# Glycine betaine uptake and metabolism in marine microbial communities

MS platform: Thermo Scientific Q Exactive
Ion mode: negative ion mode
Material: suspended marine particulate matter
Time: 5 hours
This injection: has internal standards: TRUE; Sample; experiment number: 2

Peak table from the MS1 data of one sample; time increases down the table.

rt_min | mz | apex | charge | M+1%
3.01 | 312.902 | 1.4e5 | - | -
3.03 | 339.904 | 5.5e5 | - | -
3.04 | 228.049 | 2.1e5 | - | -
3.09 | 134.035 | 5.0e5 | - | -
3.09 | 148.051 | 4.3e5 | - | -
3.09 | 96.056 | 1.8e5 | - | -
3.09 | 97.040 | 1.1e5 | - | -
3.09 | 283.637 | 9.1e4 | - | -
3.11 | 92.024 | 5.7e5 | - | -
3.11 | 82.040 | 5.4e5 | - | -
3.11 | 65.013 | 5.2e5 | - | -
3.11 | 136.051 | 4.1e5 | - | -
3.11 | 124.051 | 2.7e5 | - | -
3.11 | 65.997 | 2.4e5 | - | -
3.11 | 99.019 | 2.1e5 | - | -
3.11 | 60.977 | 2.0e5 | - | -
3.14 | 61.005 | 2.7e5 | - | -
3.14 | 60.979 | 2.7e5 | - | -
3.14 | 115.039 | 1.0e5 | - | -
3.15 | 61.027 | 2.9e5 | - | -
3.15 | 61.006 | 2.1e5 | - | -
3.15 | 141.000 | 1.3e5 | - | -
3.15 | 281.249 | 8.2e4 | - | -
3.15 | 112.984 | 7.8e4 | - | -
3.17 | 140.009 | 1.2e5 | - | -
3.19 | 171.067 | 3.9e5 | - | -
3.19 | 61.003 | 2.1e5 | - | -
3.19 | 103.998 | 1.1e5 | - | -
3.19 | 118.926 | 8.3e4 | - | -
3.20 | 166.957 | 1.3e5 | - | -
3.23 | 239.140 | 1.1e5 | - | -
3.25 | 60.967 | 1.5e5 | - | -
3.28 | 100.039 | 1.4e5 | - | -
3.30 | 102.055 | 1.2e5 | - | -
3.31 | 117.928 | 2.7e5 | - | -
3.31 | 146.965 | 1.6e5 | - | -
3.31 | 112.984 | 8.9e4 | - | -
3.33 | 228.042 | 2.1e5 | - | -
3.33 | 214.080 | 1.5e5 | - | -
3.36 | 228.932 | 3.5e5 | - | -
3.36 | 105.935 | 1.1e5 | - | -
3.38 | 129.091 | 1.7e5 | - | -
3.38 | 336.327 | 1.2e5 | - | -
3.41 | 87.008 | 1.1e5 | - | -
3.42 | 125.035 | 2.2e5 | - | -
3.42 | 61.017 | 2.2e5 | - | -
3.42 | 107.024 | 2.2e5 | - | -
3.42 | 63.999 | 1.5e5 | - | -
3.42 | 114.019 | 1.4e5 | - | -
3.42 | 154.405 | 8.6e4 | - | -
3.44 | 61.009 | 1.4e5 | - | -
3.44 | 440.880 | 1.4e5 | - | -
3.45 | 112.998 | 1.4e5 | - | -
3.45 | 146.024 | 1.0e5 | - | -
3.49 | 115.039 | 8.7e4 | - | -
3.50 | 141.000 | 7.4e4 | - | -
3.52 | 228.038 | 1.8e5 | - | -
3.53 | 193.050 | 1.7e5 | - | -
3.53 | 76.969 | 1.2e5 | - | -
3.56 | 154.086 | 1.1e5 | - | -
3.60 | 166.957 | 1.4e5 | - | -
3.60 | 146.024 | 1.0e5 | - | -
3.61 | 138.019 | 1.5e5 | - | -
3.63 | 115.039 | 1.2e5 | - | -
3.63 | 156.942 | 9.6e4 | - | -
3.65 | 92.049 | 1.5e5 | - | -
3.65 | 72.008 | 1.3e5 | - | -
3.65 | 311.169 | 1.2e5 | - | -
3.66 | 91.029 | 6.4e5 | - | -
3.66 | 145.051 | 5.7e5 | - | -
3.66 | 82.040 | 5.4e5 | - | -
3.66 | 65.013 | 5.2e5 | - | -
3.66 | 133.051 | 2.4e5 | - | -
3.66 | 95.024 | 1.8e5 | - | -
3.66 | 140.965 | 1.2e5 | - | -
3.66 | 80.916 | 1.2e5 | - | -
3.68 | 336.327 | 1.5e5 | - | -
3.72 | 60.957 | 3.4e5 | - | -
3.72 | 61.017 | 2.3e5 | - | -
3.80 | 76.969 | 1.4e5 | - | -
3.80 | 65.997 | 1.3e5 | - | -
3.84 | 65.013 | 1.3e5 | - | -
3.85 | 110.975 | 3.7e5 | - | -
3.85 | 184.007 | 1.9e5 | - | -
3.85 | 168.999 | 1.5e5 | - | -
3.85 | 239.140 | 1.3e5 | - | -
3.88 | 188.939 | 2.7e5 | - | -
3.88 | 228.034 | 1.8e5 | - | -
3.88 | 103.998 | 1.2e5 | - | -
3.90 | 82.953 | 3.7e5 | - | -
3.91 | 124.051 | 1.4e5 | - | -
3.93 | 84.950 | 1.4e5 | - | -
3.95 | 154.416 | 1.2e5 | - | -
3.95 | 146.024 | 9.9e4 | - | -
3.96 | 228.030 | 1.8e5 | - | -
3.98 | 114.935 | 6.1e5 | - | -
3.98 | 61.017 | 2.7e5 | - | -
3.98 | 80.916 | 1.3e5 | - | -
3.98 | 129.055 | 7.6e4 | - | -
4.01 | 145.051 | 5.9e5 | - | -
